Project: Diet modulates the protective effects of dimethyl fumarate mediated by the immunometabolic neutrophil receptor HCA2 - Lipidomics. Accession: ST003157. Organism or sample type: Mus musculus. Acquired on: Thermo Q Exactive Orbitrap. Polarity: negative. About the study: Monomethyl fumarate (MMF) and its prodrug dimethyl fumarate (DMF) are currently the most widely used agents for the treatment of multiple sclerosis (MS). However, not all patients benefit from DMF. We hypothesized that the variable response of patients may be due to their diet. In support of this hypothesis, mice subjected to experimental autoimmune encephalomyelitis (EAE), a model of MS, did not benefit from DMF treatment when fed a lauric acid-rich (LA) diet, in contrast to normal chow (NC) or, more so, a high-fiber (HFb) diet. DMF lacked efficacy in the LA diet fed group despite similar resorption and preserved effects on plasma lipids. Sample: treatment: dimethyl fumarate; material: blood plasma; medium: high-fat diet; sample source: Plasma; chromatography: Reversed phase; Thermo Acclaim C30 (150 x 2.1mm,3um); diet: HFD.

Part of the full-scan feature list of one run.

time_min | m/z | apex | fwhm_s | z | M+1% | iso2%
4.68 | 471.346 | 3.4e5 | 15 | 1 | 35 | -
4.68 | 967.573 | 2.5e5 | 7 | 1 | 63 | 50
4.68 | 994.592 | 1.2e5 | 9 | 1 | 82 | 23
4.68 | 656.887 | 1.2e5 | 20 | - | - | -
4.68 | 323.221 | 1.2e5 | 9 | - | - | -
4.68 | 602.914 | 9.4e4 | 12 | - | - | -
4.68 | 431.354 | 8.3e4 | 17 | 1 | 37 | -
4.68 | 340.211 | 8.1e4 | 7 | - | - | -
4.68 | 977.602 | 8.0e4 | 9 | 1 | 61 | -
4.68 | 459.196 | 5.4e4 | 7 | - | - | -
4.68 | 564.936 | 5.2e4 | 25 | - | - | -
4.68 | 819.908 | 4.6e4 | 12 | - | - | -
4.68 | 539.334 | 4.4e4 | 15 | - | - | -
4.68 | 670.903 | 3.8e4 | 25 | - | - | -
4.68 | 423.349 | 3.8e4 | 23 | 1 | 26 | -
4.68 | 817.243 | 3.6e4 | 11 | - | - | -
4.68 | 496.949 | 3.5e4 | 30 | - | - | -
4.73 | 355.159 | 5.1e5 | 7 | 1 | 19 | -
4.73 | 520.911 | 2.0e5 | 14 | 1 | 11 | -
4.73 | 588.899 | 1.8e5 | 18 | 1 | 14 | -
4.73 | 547.958 | 1.0e5 | 32 | 1 | 17 | -
4.73 | 615.946 | 9.1e4 | 15 | 1 | 18 | -
4.73 | 300.005 | 8.5e4 | 15 | - | - | -
4.73 | 378.154 | 8.4e4 | 14 | - | - | -
4.73 | 871.575 | 7.7e4 | 9 | 1 | 68 | -
4.73 | 931.595 | 7.4e4 | 11 | 1 | 70 | -
4.73 | 563.432 | 7.1e4 | 9 | - | - | -
4.73 | 683.934 | 7.1e4 | 15 | 1 | 17 | -
4.73 | 452.923 | 6.7e4 | 16 | - | - | -
4.73 | 578.870 | 6.6e4 | 14 | - | - | -
4.73 | 751.921 | 6.6e4 | 12 | - | - | -
4.73 | 475.328 | 5.8e4 | 11 | - | - | -
4.73 | 255.233 | 5.4e4 | 11 | - | - | -
4.73 | 646.858 | 4.7e4 | 14 | - | - | -
4.73 | 510.882 | 4.7e4 | 16 | - | - | -
4.73 | 536.885 | 3.9e4 | 14 | - | - | -
4.73 | 607.322 | 3.9e4 | 13 | - | - | -
4.73 | 316.045 | 3.7e4 | 14 | - | - | -
4.73 | 1091.579 | 3.6e4 | 7 | 1 | 85 | -
4.76 | 381.174 | 3.1e5 | 6 | 1 | 21 | -
4.76 | 361.164 | 2.1e5 | 14 | 1 | 19 | -
4.76 | 293.176 | 1.7e5 | 12 | 1 | 21 | -
4.76 | 515.330 | 1.1e5 | 10 | 1 | 27 | -
4.76 | 495.346 | 1.1e5 | 19 | 1 | 29 | -
4.76 | 534.927 | 7.0e4 | 16 | - | - | -
4.76 | 495.406 | 5.5e4 | 9 | 1 | 48 | -
4.76 | 692.433 | 5.3e4 | 6 | 1 | 50 | -
4.76 | 559.471 | 5.1e4 | 5 | - | - | -
4.76 | 718.446 | 4.9e4 | 12 | - | - | -
4.76 | 689.175 | 4.1e4 | 8 | - | - | -
4.76 | 466.939 | 3.8e4 | 14 | - | - | -
4.78 | 281.249 | 1.9e5 | 10 | 1 | 18 | -
4.78 | 441.088 | 1.2e5 | 33 | - | - | -
4.78 | 349.236 | 1.1e5 | 8 | 1 | 24 | -
4.78 | 708.489 | 1.1e5 | 6 | 1 | 38 | -
4.78 | 366.226 | 7.7e4 | 8 | 1 | 23 | -
4.78 | 757.162 | 5.2e4 | 8 | - | - | -
4.78 | 662.423 | 4.2e4 | 6 | - | - | -
4.78 | 411.207 | 4.1e4 | 8 | - | - | -
4.78 | 825.150 | 4.0e4 | 8 | - | - | -
4.78 | 663.426 | 3.8e4 | 6 | 1 | 30 | -
4.78 | 485.212 | 3.6e4 | 9 | - | - | -
4.81 | 622.410 | 2.6e5 | 11 | 1 | 34 | -
4.81 | 562.389 | 2.2e5 | 12 | 1 | 33 | -
4.81 | 664.383 | 2.2e5 | 11 | 1 | 28 | 6
4.81 | 732.370 | 1.7e5 | 11 | 1 | 32 | -
4.81 | 800.358 | 1.3e5 | 11 | 1 | 28 | -
4.81 | 868.346 | 9.8e4 | 11 | 1 | 30 | -
4.81 | 936.334 | 9.0e4 | 11 | 1 | 48 | -
4.81 | 311.296 | 7.6e4 | 12 | - | - | -
4.81 | 1004.320 | 7.3e4 | 9 | 1 | 36 | -
4.81 | 1072.307 | 4.6e4 | 11 | - | - | -
4.81 | 690.398 | 4.4e4 | 9 | - | - | -
4.81 | 758.385 | 3.8e4 | 9 | - | - | -
4.81 | 731.179 | 3.7e4 | 6 | - | - | -
4.81 | 721.462 | 3.5e4 | 8 | - | - | -
4.81 | 509.329 | 3.5e4 | 21 | - | - | -
4.84 | 663.474 | 5.1e4 | 10 | 1 | 40 | -
4.84 | 729.180 | 4.9e4 | 8 | - | - | -
4.84 | 702.531 | 4.6e4 | 7 | - | - | -
4.84 | 603.452 | 4.4e4 | 10 | - | - | -
4.84 | 730.181 | 3.7e4 | 6 | - | - | -
4.86 | 429.374 | 7.1e4 | 11 | 1 | 30 | -
4.91 | 958.571 | 2.4e5 | 9 | 1 | 56 | 19
4.91 | 545.422 | 9.0e4 | 7 | 1 | 40 | -
4.91 | 689.490 | 4.9e4 | 7 | - | - | -
4.98 | 987.621 | 3.7e5 | 9 | 1 | 67 | -
4.98 | 591.250 | 2.6e5 | 10 | - | - | -
4.98 | 473.364 | 2.3e5 | 29 | 1 | 47 | -
4.98 | 475.380 | 2.3e5 | 17 | - | - | -
4.98 | 751.270 | 1.5e5 | 12 | - | - | -
4.98 | 683.282 | 1.5e5 | 10 | - | - | -
4.98 | 917.256 | 1.3e5 | 12 | - | - | -
4.98 | 459.327 | 1.2e5 | 18 | - | - | -
4.98 | 497.362 | 9.0e4 | 25 | - | - | -
5.01 | 523.263 | 7.7e5 | 10 | 1 | 48 | 35
5.01 | 1157.561 | 6.9e5 | 10 | 1 | 83 | -
5.01 | 805.242 | 6.0e5 | 12 | 1 | 29 | -
5.01 | 832.290 | 3.9e5 | 10 | 1 | 74 | -
5.01 | 595.262 | 3.0e5 | 8 | - | - | -
5.01 | 1293.534 | 2.9e5 | 6 | 1 | 54 | -
5.01 | 648.425 | 2.3e5 | 7 | - | - | -
5.01 | 781.281 | 2.1e5 | 12 | - | - | -
5.01 | 985.606 | 2.1e5 | 13 | - | - | -
5.01 | 727.225 | 2.1e5 | 12 | - | - | -
5.01 | 1009.205 | 1.9e5 | 13 | - | - | -
5.01 | 900.277 | 1.8e5 | 10 | - | - | -
5.01 | 819.258 | 1.8e5 | 10 | - | - | -
5.01 | 663.250 | 1.7e5 | 8 | - | - | -
5.01 | 645.306 | 1.4e5 | 12 | - | - | -
5.01 | 435.348 | 1.4e5 | 11 | - | - | -
5.01 | 849.268 | 1.2e5 | 12 | - | - | -
5.01 | 1077.192 | 1.2e5 | 12 | - | - | -
5.01 | 519.406 | 1.2e5 | 13 | - | - | -
5.05 | 465.339 | 4.8e5 | 10 | - | - | -
5.05 | 941.217 | 3.7e5 | 12 | 1 | 34 | -
5.05 | 491.320 | 3.1e5 | 14 | 1 | 28 | -
5.05 | 659.238 | 2.1e5 | 10 | - | - | -
5.05 | 574.457 | 1.9e5 | 45 | - | - | -
5.05 | 968.264 | 1.9e5 | 10 | - | - | -
5.05 | 344.998 | 1.8e5 | 13 | - | - | -
5.05 | 425.364 | 1.4e5 | 13 | - | - | -
5.05 | 311.168 | 1.4e5 | 10 | - | - | -
5.05 | 781.469 | 1.3e5 | 10 | - | - | -
5.05 | 341.999 | 8.5e4 | 17 | - | - | -
5.05 | 487.379 | 8.4e4 | 16 | - | - | -
5.05 | 571.437 | 6.6e4 | 19 | - | - | -
5.09 | 593.479 | 5.2e5 | 23 | 1 | 43 | -
5.09 | 873.230 | 3.4e5 | 13 | 1 | 41 | -
5.09 | 575.469 | 1.6e5 | 25 | - | - | -
5.09 | 713.294 | 1.3e5 | 13 | - | - | -
5.09 | 887.246 | 1.2e5 | 12 | - | - | -
5.12 | 615.461 | 1.6e5 | 23 | 1 | 31 | -
5.15 | 646.858 | 3.7e4 | 17 | - | - | -
5.17 | 578.870 | 5.0e4 | 28 | - | - | -
5.17 | 585.160 | 4.5e4 | 14 | - | - | -
5.17 | 597.450 | 4.2e4 | 12 | - | - | -
5.19 | 505.336 | 7.3e4 | 13 | - | - | -
5.19 | 617.468 | 5.1e4 | 6 | - | - | -
5.19 | 911.570 | 4.4e4 | 6 | - | - | -
5.19 | 431.390 | 3.8e4 | 12 | - | - | -
5.19 | 672.861 | 3.7e4 | 11 | - | - | -
5.21 | 978.596 | 3.7e5 | 8 | 1 | 57 | 20
5.21 | 509.331 | 3.0e5 | 10 | - | - | -
5.21 | 1005.632 | 1.6e5 | 6 | 1 | 41 | -
5.21 | 937.584 | 9.5e4 | 7 | 1 | 58 | -
5.21 | 576.344 | 6.3e4 | 11 | - | - | -
5.21 | 550.352 | 5.1e4 | 10 | - | - | -
5.21 | 670.902 | 4.5e4 | 30 | - | - | -
5.21 | 738.890 | 3.8e4 | 12 | - | - | -
5.24 | 609.474 | 1.3e5 | 15 | 1 | 42 | -
5.24 | 455.390 | 1.0e5 | 11 | 1 | 29 | -
5.24 | 722.505 | 9.4e4 | 9 | 1 | 48 | -
5.24 | 471.346 | 8.1e4 | 11 | - | - | -
5.24 | 1029.594 | 6.6e4 | 9 | - | - | -
5.24 | 1265.981 | 5.1e4 | 12 | - | - | -
5.24 | 632.925 | 5.0e4 | 30 | - | - | -
5.24 | 631.456 | 4.7e4 | 9 | - | - | -
5.24 | 450.368 | 4.7e4 | 11 | - | - | -
5.24 | 792.861 | 4.6e4 | 14 | - | - | -
5.27 | 573.453 | 4.0e5 | 49 | - | - | -
5.27 | 508.357 | 3.2e5 | 11 | 1 | 33 | -
5.27 | 535.309 | 1.2e5 | 8 | - | - | -
5.27 | 566.363 | 7.9e4 | 8 | - | - | -
5.27 | 615.946 | 6.0e4 | 30 | - | - | -
5.27 | 552.298 | 5.4e4 | 8 | - | - | -
5.27 | 440.081 | 3.8e4 | 31 | - | - | -
5.27 | 683.449 | 3.5e4 | 12 | - | - | -
5.31 | 547.308 | 1.7e5 | 10 | 1 | 22 | -
5.31 | 595.435 | 1.3e5 | 47 | - | - | -
5.31 | 548.410 | 7.7e4 | 12 | - | - | -
5.31 | 608.431 | 7.4e4 | 11 | - | - | -
5.31 | 615.296 | 7.2e4 | 10 | - | - | -
5.31 | 683.284 | 5.6e4 | 6 | - | - | -
5.31 | 564.298 | 5.3e4 | 10 | - | - | -
5.31 | 671.284 | 3.8e4 | 8 | - | - | -
5.35 | 610.410 | 7.6e4 | 14 | - | - | -
5.35 | 472.348 | 5.9e4 | 15 | - | - | -
5.35 | 545.422 | 4.4e4 | 11 | - | - | -
5.35 | 518.362 | 3.5e4 | 8 | - | - | -
5.38 | 492.347 | 2.3e5 | 9 | 1 | 25 | -
5.38 | 582.415 | 1.7e5 | 11 | 1 | 29 | -
5.38 | 522.394 | 1.7e5 | 13 | 1 | 38 | -
5.38 | 550.389 | 6.7e4 | 12 | - | - | -
5.38 | 552.368 | 6.7e4 | 9 | 1 | 43 | -
5.38 | 971.508 | 5.1e4 | 15 | - | - | -
5.38 | 595.491 | 3.9e4 | 23 | 1 | 41 | -
5.41 | 509.331 | 3.8e5 | 9 | 1 | 34 | -
5.41 | 588.432 | 1.9e5 | 14 | 1 | 30 | -
5.41 | 422.307 | 1.2e5 | 9 | 1 | 32 | -
5.41 | 446.332 | 5.5e4 | 7 | - | - | -
5.47 | 501.396 | 3.2e5 | 36 | 1 | 39 | -
5.47 | 480.310 | 1.1e5 | 10 | - | - | -
5.47 | 698.478 | 7.8e4 | 10 | 1 | 41 | -
5.47 | 463.323 | 5.6e4 | 8 | - | - | -
5.50 | 494.363 | 2.7e5 | 12 | 1 | 28 | -
5.50 | 720.461 | 5.8e4 | 10 | 1 | 39 | -
5.52 | 947.508 | 1.5e5 | 14 | 1 | 46 | 14
5.52 | 818.558 | 4.7e4 | 12 | - | - | -
5.52 | 798.567 | 3.6e4 | 16 | 1 | 46 | -
